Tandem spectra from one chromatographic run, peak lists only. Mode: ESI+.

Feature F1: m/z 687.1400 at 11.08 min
409.2699,91
438.2915,93
447.2949,99
467.3124,77
496.3316,77
505.3371,82
563.3777,76
621.4188,76
679.4609,95
687.1401,999

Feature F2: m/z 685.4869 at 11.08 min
389.2536,546
409.2689,526
438.2896,518
447.2955,602
505.3379,616
621.4209,558
679.4626,629
682.1337,536
682.4659,999
682.8025,572

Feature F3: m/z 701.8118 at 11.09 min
433.2780,44
438.2896,44
447.2934,46
460.3011,50
467.3098,43
489.3225,48
621.4175,42
665.4449,42
679.4588,48
701.8131,999

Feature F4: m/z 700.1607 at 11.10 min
117.0956,857
175.1364,843
431.2814,999
433.2770,887
447.2920,965
460.3022,860
505.3346,853
563.3748,794
665.4444,911
679.4594,871

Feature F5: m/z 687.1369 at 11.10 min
389.2521,76
409.2683,76
438.2885,78
447.2934,96
467.3102,76
496.3290,61
505.3336,79
621.4189,76
679.4592,84
687.1371,999

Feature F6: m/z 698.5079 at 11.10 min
117.0951,959
409.2684,986
431.2806,999
433.2780,999
438.2895,855
447.2926,945
460.3021,884
489.3220,877
679.4589,860
696.7106,807

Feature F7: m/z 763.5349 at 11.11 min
117.0947,999
157.1251,530
175.1359,899
233.1778,555
439.2788,572
447.2918,668
468.3001,551
497.3208,616
679.4592,533
737.4994,662

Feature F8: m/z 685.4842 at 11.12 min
117.0950,733
389.2510,714
409.2680,653
438.2876,758
447.2924,999
467.3100,719
505.3337,859
563.3756,822
621.4171,850
679.4577,909

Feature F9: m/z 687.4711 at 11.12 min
389.2509,103
409.2675,108
438.2887,124
447.2926,120
467.3096,121
496.3300,96
505.3331,96
621.4171,108
679.4582,116
687.4711,999

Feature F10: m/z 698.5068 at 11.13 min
117.0951,965
409.2672,842
431.2806,999
433.2783,939
438.2879,850
447.2922,964
460.3021,914
489.3208,809
505.3333,819
679.4576,928

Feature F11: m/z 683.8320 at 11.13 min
389.2514,741
409.2670,800
438.2881,897
447.2928,999
467.3084,693
496.3297,627
505.3350,890
563.3750,736
621.4164,896
679.4579,953

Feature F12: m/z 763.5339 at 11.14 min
117.0953,953
175.1363,999
233.1782,597
410.2603,592
438.2878,708
447.2939,609
467.3082,619
468.2996,695
497.3203,612
505.3322,674

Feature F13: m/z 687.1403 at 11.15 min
409.2698,64
438.2902,72
447.2950,76
467.3122,72
496.3329,60
505.3363,69
563.3788,62
621.4201,65
679.4625,76
687.1407,999

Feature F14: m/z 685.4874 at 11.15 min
117.0957,596
389.2541,638
409.2691,681
438.2904,672
447.2947,999
467.3108,683
505.3368,817
563.3787,726
621.4197,772
679.4617,884

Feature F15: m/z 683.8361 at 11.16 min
389.2531,783
409.2702,783
438.2907,857
447.2950,999
467.3106,790
496.3322,679
505.3365,817
563.3777,749
621.4208,807
679.4625,955

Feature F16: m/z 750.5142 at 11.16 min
117.0956,46
175.1366,36
389.2518,41
446.2898,43
447.2929,46
467.3085,36
496.3324,35
504.3299,45
505.3355,39
750.5147,999

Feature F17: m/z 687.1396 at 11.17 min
409.2690,62
438.2906,68
447.2944,78
467.3110,70
496.3327,62
505.3370,62
563.3776,58
621.4188,68
679.4612,76
687.1397,999

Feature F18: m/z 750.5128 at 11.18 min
117.0957,42
175.1371,43
409.2712,42
438.2895,40
446.2851,44
447.2932,51
475.3085,44
504.3292,45
737.5038,43
750.5137,999

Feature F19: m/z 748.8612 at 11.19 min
117.0957,999
157.1271,497
175.1369,712
417.2663,491
446.2872,653
447.2980,491
505.3354,603
563.3762,529
621.4227,526
737.5007,564

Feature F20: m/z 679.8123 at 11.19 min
117.0956,661
175.1371,551
389.2531,651
409.2692,562
438.2909,633
447.2950,999
467.3113,587
505.3366,739
563.3784,704
621.4194,669

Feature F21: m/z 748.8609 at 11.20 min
117.0956,999
175.1366,668
446.2885,692
447.2922,724
467.3123,586
504.3293,670
505.3354,728
621.4201,584
679.4608,622
737.5050,717

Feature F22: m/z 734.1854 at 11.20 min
117.0957,960
175.1368,999
424.2758,772
447.2940,816
453.2957,732
467.3113,734
482.3167,842
686.8058,780
687.1359,976
709.4734,737

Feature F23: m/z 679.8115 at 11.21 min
117.0955,748
175.1368,528
389.2529,648
409.2709,579
438.2898,612
447.2951,999
467.3104,597
505.3358,927
563.3760,621
621.4184,699

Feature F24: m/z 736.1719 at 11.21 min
117.0950,65
395.2552,59
438.2908,73
447.2934,67
453.2955,74
467.3128,63
482.3153,74
496.3321,68
679.4614,60
736.1719,999

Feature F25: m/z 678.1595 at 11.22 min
117.0952,676
175.1369,625
409.2677,593
438.2901,771
447.2939,777
467.3120,561
505.3357,555
674.7015,999
674.9521,871
675.2023,649

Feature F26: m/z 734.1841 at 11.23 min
117.0959,846
175.1369,744
438.2895,673
447.2937,719
453.2957,831
482.3164,824
621.4194,737
679.4609,788
687.1394,999
709.4722,674

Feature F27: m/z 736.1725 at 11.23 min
395.2530,58
424.2750,65
438.2891,61
447.2950,58
453.2943,70
467.3097,63
482.3152,69
540.3569,52
709.4704,56
736.1716,999

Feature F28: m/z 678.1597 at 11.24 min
117.0950,463
389.2530,495
409.2688,528
438.2915,540
447.2937,649
467.3113,441
505.3358,593
674.7005,999
674.9511,903
675.2032,619

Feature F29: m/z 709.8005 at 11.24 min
686.8049,902
687.1393,999
687.4730,672
687.8077,381
688.1417,135
706.1517,222
706.4860,265
706.8215,196
707.1563,119
707.7203,86

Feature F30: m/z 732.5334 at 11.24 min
117.0962,902
409.2697,823
424.2747,822
438.2895,979
447.2959,999
453.2939,819
467.3122,906
482.3156,967
511.3369,865
679.4606,833

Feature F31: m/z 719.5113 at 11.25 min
117.0960,637
175.1368,477
409.2697,508
447.2921,529
460.3049,491
505.3376,519
701.4784,465
716.1553,896
716.4907,999
716.8257,752

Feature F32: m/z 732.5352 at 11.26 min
117.0955,999
395.2550,687
438.2899,971
447.2945,847
453.2954,953
467.3115,733
482.3159,867
511.3379,878
621.4195,733
679.4626,757

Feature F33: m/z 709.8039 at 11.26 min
686.8055,983
687.1387,999
687.4745,622
687.8085,359
688.1448,120
706.1513,379
706.4864,642
706.8223,521
707.1561,246
707.4843,135

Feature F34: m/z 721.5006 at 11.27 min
117.0958,72
431.2829,68
438.2920,92
460.3024,68
467.3113,75
489.3265,66
679.4611,76
701.4839,85
701.8157,78
721.4981,999

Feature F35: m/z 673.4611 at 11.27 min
108.0911,650
115.0801,702
117.0960,945
157.1274,742
175.1373,929
233.1797,672
389.2545,510
447.2957,999
505.3342,844
563.3767,666

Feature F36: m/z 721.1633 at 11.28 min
117.0955,54
409.2703,46
431.2824,51
438.2908,55
447.2931,53
460.3034,45
467.3115,49
518.3469,46
621.4199,45
721.1632,999

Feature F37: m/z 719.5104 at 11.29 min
117.0961,999
175.1383,920
431.2816,856
438.2904,796
447.2926,954
489.3232,830
491.3213,814
621.4177,810
679.4603,858
716.4904,839

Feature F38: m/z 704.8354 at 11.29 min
686.8056,367
687.1411,355
687.4757,165
701.4810,699
701.8161,999
702.1512,592
702.4833,355
702.8221,105
702.9806,104
703.2255,142

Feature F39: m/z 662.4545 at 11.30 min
117.0952,668
133.0912,489
381.2424,445
447.2875,453
461.2932,435
475.3107,391
504.3264,391
526.3409,424
659.9376,641
660.1923,999

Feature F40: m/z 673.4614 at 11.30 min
117.0954,999
175.1377,706
389.2534,500
505.3353,682
563.3843,452
621.4165,664
669.9454,588
670.2100,681
670.4528,819
670.7098,566

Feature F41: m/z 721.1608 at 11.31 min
117.0953,45
402.2616,43
409.2683,45
431.2809,46
438.2894,50
447.2939,44
467.3114,44
489.3235,42
505.3345,42
721.1609,999

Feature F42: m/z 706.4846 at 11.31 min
389.2531,91
409.2679,78
438.2908,82
447.2941,98
467.3108,87
621.4187,77
686.8040,263
687.1376,235
687.4716,145
706.4856,999

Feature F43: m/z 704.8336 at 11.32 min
447.2939,239
621.4163,248
679.4621,231
686.8042,404
687.1375,417
701.4801,574
701.8139,999
702.1487,561
702.4809,306
703.2278,258

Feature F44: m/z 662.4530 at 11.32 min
117.0961,999
133.0897,725
381.2389,661
389.2512,688
403.2510,699
446.2916,691
475.3028,799
482.3100,704
511.3315,733
660.4500,683

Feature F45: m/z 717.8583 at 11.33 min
117.0955,953
389.2520,794
402.2601,813
431.2815,910
438.2906,895
447.2924,956
460.3023,973
467.3104,888
489.3208,999
679.4598,881

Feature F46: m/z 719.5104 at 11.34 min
117.0960,999
431.2817,759
438.2920,967
447.2944,852
460.3021,829
467.3126,790
489.3241,839
505.3369,772
563.3763,751
679.4609,764

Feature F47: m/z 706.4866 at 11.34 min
409.2697,90
438.2901,81
447.2942,70
467.3113,83
496.3309,76
505.3353,74
679.4614,75
686.8046,78
687.1398,82
706.4872,999

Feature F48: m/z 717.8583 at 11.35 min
117.0956,898
402.2624,943
409.2697,737
431.2820,881
438.2914,999
447.2946,796
460.3037,912
467.3112,867
489.3242,825
563.3766,773

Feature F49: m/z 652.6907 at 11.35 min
117.0955,54
417.2646,56
432.2729,58
453.2912,49
475.3044,51
497.3185,49
504.3326,50
533.3447,58
577.3772,51
652.6879,999

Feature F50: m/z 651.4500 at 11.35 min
117.0941,776
133.0900,980
175.1371,954
439.2803,759
446.2898,697
490.3178,733
648.4391,999
649.1807,841
649.4319,834
651.4417,949

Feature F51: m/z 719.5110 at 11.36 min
117.0958,999
431.2825,822
433.2786,754
438.2918,785
447.2943,889
460.3032,820
467.3120,767
489.3257,876
491.3213,765
505.3349,801

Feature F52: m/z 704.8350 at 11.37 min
389.2521,757
409.2696,797
438.2899,937
447.2943,999
467.3115,841
496.3329,725
505.3358,804
563.3779,820
621.4203,719
679.4596,973

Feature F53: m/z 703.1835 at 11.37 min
389.2534,693
409.2707,836
438.2897,999
447.2939,865
467.3110,989
496.3318,832
505.3373,804
563.3782,655
621.4190,771
679.4615,885

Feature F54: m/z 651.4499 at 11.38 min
133.0907,961
424.2741,579
482.3155,658
504.3268,806
519.3333,684
541.3464,651
555.3671,670
648.4381,722
649.4232,751
651.4470,999

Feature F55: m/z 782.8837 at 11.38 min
99.0858,858
117.0956,969
157.1261,753
175.1368,999
447.2902,809
468.3022,859
497.3220,734
555.3652,682
679.4584,712
737.5011,762

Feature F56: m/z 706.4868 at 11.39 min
409.2686,71
438.2906,79
447.2940,82
467.3116,76
496.3325,67
505.3362,61
563.3764,54
621.4188,56
679.4608,66
706.4869,999

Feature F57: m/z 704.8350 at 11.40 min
389.2532,644
409.2697,795
438.2904,870
447.2945,999
467.3111,811
496.3319,720
505.3362,811
563.3772,777
621.4180,813
679.4620,824

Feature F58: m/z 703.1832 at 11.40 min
389.2533,674
409.2695,901
438.2902,999
447.2942,935
467.3110,919
496.3322,881
505.3356,723
563.3775,645
621.4197,688
679.4629,867

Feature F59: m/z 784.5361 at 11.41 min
117.0950,44
175.1372,37
409.2692,45
410.2590,38
439.2790,45
468.3029,44
496.3302,39
497.3196,43
555.3629,42
784.5372,999

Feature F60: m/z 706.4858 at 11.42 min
389.2521,54
409.2686,64
438.2903,80
447.2941,74
467.3105,76
496.3315,63
505.3360,55
621.4186,57
679.4608,71
706.4861,999

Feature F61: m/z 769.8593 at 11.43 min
117.0959,47
175.1370,47
446.2882,53
467.3100,43
475.3075,51
504.3299,40
563.3757,45
679.4600,41
721.1598,51
769.8596,999

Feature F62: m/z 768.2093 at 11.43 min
117.0952,999
175.1378,879
380.2479,791
446.2849,799
467.3093,827
475.3064,856
720.8220,776
721.1620,904
737.5040,899
753.4924,743

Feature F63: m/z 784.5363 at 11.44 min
117.0953,46
175.1365,42
409.2686,35
438.2896,34
439.2780,50
447.2943,34
468.3026,36
497.3202,48
584.3879,35
784.5364,999

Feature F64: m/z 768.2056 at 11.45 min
117.0956,999
175.1362,732
446.2877,626
447.2914,786
467.3102,694
475.3064,673
533.3469,610
562.3712,617
621.4164,617
720.8228,727

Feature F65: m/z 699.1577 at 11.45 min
117.0957,808
389.2525,699
409.2686,706
438.2900,860
447.2936,999
467.3095,728
505.3333,916
563.3746,774
621.4169,700
679.4575,829

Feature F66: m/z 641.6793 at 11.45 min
117.0956,51
396.2416,36
409.2646,35
424.2690,36
460.3000,36
482.3183,36
489.3205,42
497.3205,35
534.3378,36
641.6784,999

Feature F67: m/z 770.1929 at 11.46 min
117.0952,57
409.2699,47
417.2659,53
438.2904,45
446.2849,46
447.2929,53
475.3065,63
504.3258,54
505.3343,45
770.1925,999

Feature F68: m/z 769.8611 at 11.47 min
99.0850,42
117.0955,49
175.1365,37
446.2860,41
447.2931,39
467.3125,38
475.3069,46
504.3293,45
533.3491,37
769.8607,999

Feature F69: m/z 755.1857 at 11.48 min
117.0960,44
424.2755,49
438.2911,49
453.2952,45
482.3169,57
511.3377,43
706.1524,62
706.4865,81
706.8248,54
755.1852,999

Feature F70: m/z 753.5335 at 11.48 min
117.0962,640
395.2516,425
409.2702,479
424.2726,396
447.2939,430
467.3114,419
505.3380,404
706.1528,851
706.4825,999
706.8214,519

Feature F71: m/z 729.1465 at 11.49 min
706.1517,881
706.4866,999
706.8212,654
707.1548,369
707.4881,114
707.8180,46
725.4991,123
725.8325,134
726.1634,119
726.5007,57

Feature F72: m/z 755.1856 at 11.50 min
117.0955,53
395.2536,40
424.2755,46
438.2894,41
453.2988,58
467.3105,42
482.3184,47
706.1535,63
706.4904,58
755.1867,999

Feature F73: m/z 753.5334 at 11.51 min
117.0956,643
438.2912,587
447.2961,602
453.2962,749
482.3163,669
505.3350,564
511.3400,683
706.1564,870
706.4856,999
706.8224,604

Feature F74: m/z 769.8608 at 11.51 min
117.0955,47
175.1369,39
417.2669,35
438.2898,36
446.2871,35
467.3123,37
475.3092,35
504.3311,34
533.3537,39
769.8622,999

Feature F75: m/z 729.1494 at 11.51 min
706.1538,999
706.4874,983
706.8203,731
707.1566,348
707.4874,147
725.4980,193
725.8333,285
726.1680,197
726.5059,97
726.8372,53

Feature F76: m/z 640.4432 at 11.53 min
175.1372,583
349.1883,629
438.2908,890
447.2888,811
467.3098,751
496.3302,803
525.3525,999
554.3826,674
563.3707,593
621.4248,700

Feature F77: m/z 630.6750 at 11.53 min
226.9569,54
409.2696,36
438.2882,31
460.3038,43
467.3113,39
496.3301,31
519.3286,31
525.3483,37
554.3813,34
630.6757,999

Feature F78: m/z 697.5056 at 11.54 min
117.0956,872
175.1369,637
389.2540,744
409.2713,990
438.2910,803
447.2952,999
467.3151,715
496.3335,738
505.3380,730
525.3537,700

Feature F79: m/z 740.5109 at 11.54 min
431.2820,54
438.2877,53
460.3049,61
467.3128,54
496.3321,53
720.8300,100
721.1619,92
721.4948,66
737.5000,52
740.5120,999

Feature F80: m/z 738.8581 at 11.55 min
117.0959,785
175.1371,735
438.2904,644
525.3563,629
621.4244,658
720.8348,871
735.5006,750
735.8396,999
736.1724,744
736.4959,720

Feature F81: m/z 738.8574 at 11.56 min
117.0964,935
175.1373,844
438.2908,924
447.2940,970
460.3023,844
467.3121,929
489.3250,851
525.3528,911
735.5015,937
735.8376,999

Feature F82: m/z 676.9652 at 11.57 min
117.0946,768
133.0908,604
175.1335,551
409.2664,613
410.2632,672
467.3129,621
497.3215,646
674.4442,924
674.9492,999
676.9633,698

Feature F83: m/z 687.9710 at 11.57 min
115.0797,557
117.0951,999
175.1373,779
226.9561,692
438.2860,566
563.3735,687
667.4498,623
679.4590,600
685.4603,867
686.4537,856

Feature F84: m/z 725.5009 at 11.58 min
438.2893,114
467.3111,99
496.3307,88
679.4642,84
706.1519,559
706.4866,551
706.8215,298
707.1547,153
721.8312,125
725.4974,999

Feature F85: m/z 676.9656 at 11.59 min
117.0943,772
175.1363,739
453.2945,873
468.2976,752
475.3105,769
496.3335,750
533.3518,999
577.3801,787
674.4504,750
675.4514,843

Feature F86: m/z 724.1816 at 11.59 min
438.2908,137
467.3105,124
706.1545,467
706.4847,478
706.8196,177
720.8266,680
721.1635,999
721.4956,613
721.8323,307
722.1654,129

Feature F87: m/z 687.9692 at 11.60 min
117.0956,999
133.0910,441
175.1368,585
447.2872,757
475.3105,452
563.3683,497
621.4162,527
667.4505,945
667.7010,493
686.4654,863

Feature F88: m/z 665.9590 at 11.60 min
133.0909,365
226.9530,614
467.3059,372
525.3481,362
663.4411,999
663.6914,947
663.9413,711
664.1944,404
664.4506,441
665.9601,743

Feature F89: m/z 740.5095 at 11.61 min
117.0958,42
409.2678,41
431.2812,47
438.2895,40
447.2924,37
460.3030,55
467.3109,47
496.3319,40
737.5009,48
740.5092,999

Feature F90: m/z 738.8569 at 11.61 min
117.0951,979
175.1360,888
389.2533,761
431.2803,985
438.2895,797
447.2925,794
460.3032,779
467.3120,999
489.3236,877
665.4467,793

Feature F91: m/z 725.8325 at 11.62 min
409.2676,84
438.2895,99
447.2915,76
467.3112,94
496.3279,70
505.3369,64
706.1505,145
706.4859,179
706.8188,90
725.8323,999

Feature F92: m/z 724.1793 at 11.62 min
438.2897,419
447.2939,410
467.3115,393
496.3307,374
679.4637,429
706.1516,450
706.4857,517
720.8287,653
721.1620,999
721.4972,549

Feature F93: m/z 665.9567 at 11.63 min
175.1359,745
226.9557,958
395.2566,610
409.2677,636
482.3182,769
663.4406,880
663.6971,999
663.9435,632
664.4422,734
665.9515,978

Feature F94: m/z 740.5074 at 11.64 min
117.0949,41
409.2685,45
431.2804,41
438.2887,40
460.3009,49
467.3089,44
489.3225,42
518.3442,39
737.4994,44
740.5087,999

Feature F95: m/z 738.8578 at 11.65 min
117.0955,872
409.2686,765
438.2905,855
447.2931,989
460.3040,906
467.3108,999
489.3227,956
496.3314,813
679.4612,731
723.4860,724

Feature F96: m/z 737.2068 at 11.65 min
117.0953,703
402.2613,645
409.2697,671
431.2810,734
433.2778,650
438.2900,821
460.3024,999
467.3096,698
489.3236,782
518.3445,680

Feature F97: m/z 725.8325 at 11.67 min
380.2477,58
389.2523,55
409.2685,70
438.2894,86
447.2934,74
467.3114,89
496.3315,64
505.3341,54
679.4602,61
725.8336,999

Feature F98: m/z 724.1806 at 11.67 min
380.2486,690
409.2702,854
438.2913,874
447.2943,999
467.3103,951
496.3318,701
505.3340,782
563.3757,654
621.4169,726
679.4585,750

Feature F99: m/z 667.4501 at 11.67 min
226.9546,94
417.2621,62
438.2867,76
453.2954,58
467.3080,59
475.3129,77
496.3331,93
504.3299,61
525.3506,59
667.4493,999

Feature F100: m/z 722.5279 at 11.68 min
389.2526,695
409.2689,932
438.2894,999
447.2953,905
467.3112,947
496.3311,912
505.3349,764
525.3527,738
621.4170,766
679.4589,816

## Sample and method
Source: Mus musculus
Mass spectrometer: impact
Health: healthy
Infection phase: post
Material: feces
Latitude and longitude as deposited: 32.84 N, 117.26 W
Time: day 24 post-infection
Extract: 50% methanol
Method: LC-MS C18 positive ESI, maXis Impact
Treatment: uninfected control
